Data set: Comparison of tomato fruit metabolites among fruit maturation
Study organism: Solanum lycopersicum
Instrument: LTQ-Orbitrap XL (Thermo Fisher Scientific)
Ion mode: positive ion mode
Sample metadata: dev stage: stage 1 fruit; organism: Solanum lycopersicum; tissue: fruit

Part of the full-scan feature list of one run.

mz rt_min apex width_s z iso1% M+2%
503.223 12.69 5.1e4 11 - - -
486.197 12.69 3.1e4 11 - - -
285.133 12.75 3.7e4 11 - - -
327.066 12.78 5.4e4 13 - - -
577.846 12.78 3.6e4 28 - - -
577.828 12.81 3.1e4 24 - - -
235.185 12.84 5.6e4 38 - - -
235.175 12.84 4.4e4 26 - - -
577.983 12.84 3.8e4 11 - - -
540.229 12.84 3.4e4 11 - - -
702.296 12.84 3.2e4 9 - - -
578.047 12.84 3.0e4 32 - - -
235.177 12.87 5.3e4 17 - - -
578.127 12.87 4.2e4 11 - - -
339.107 12.91 1.1e5 17 1 21 -
199.195 12.91 6.0e4 8 - - -
578.099 12.91 2.9e4 27 - - -
282.097 12.94 7.9e4 13 1 16 -
147.044 12.94 2.9e4 17 - - -
199.196 12.97 5.9e4 13 - - -
172.133 13.00 8.2e4 24 - - -
207.102 13.00 5.5e4 10 - - -
327.058 13.00 4.7e4 10 - - -
387.129 13.00 2.9e4 10 - - -
290.196 13.03 5.6e4 157 - - -
369.118 13.03 4.1e4 11 - - -
207.065 13.03 3.3e4 15 - - -
155.107 13.07 6.6e4 456 - - -
357.118 13.07 6.3e4 13 - - -
177.055 13.10 7.3e4 11 - - -
412.218 13.13 5.8e4 13 - - -
264.147 13.13 4.0e4 10 - - -
337.187 13.16 1.6e5 11 1 18 -
693.235 13.16 6.4e4 11 1 27 -
327.060 13.19 5.3e4 21 - - -
700.294 13.22 3.4e4 9 - - -
577.957 13.22 3.3e4 17 - - -
235.187 13.22 2.9e4 23 - - -
577.735 13.26 3.3e4 6 - - -
474.176 13.29 1.6e5 11 1 30 -
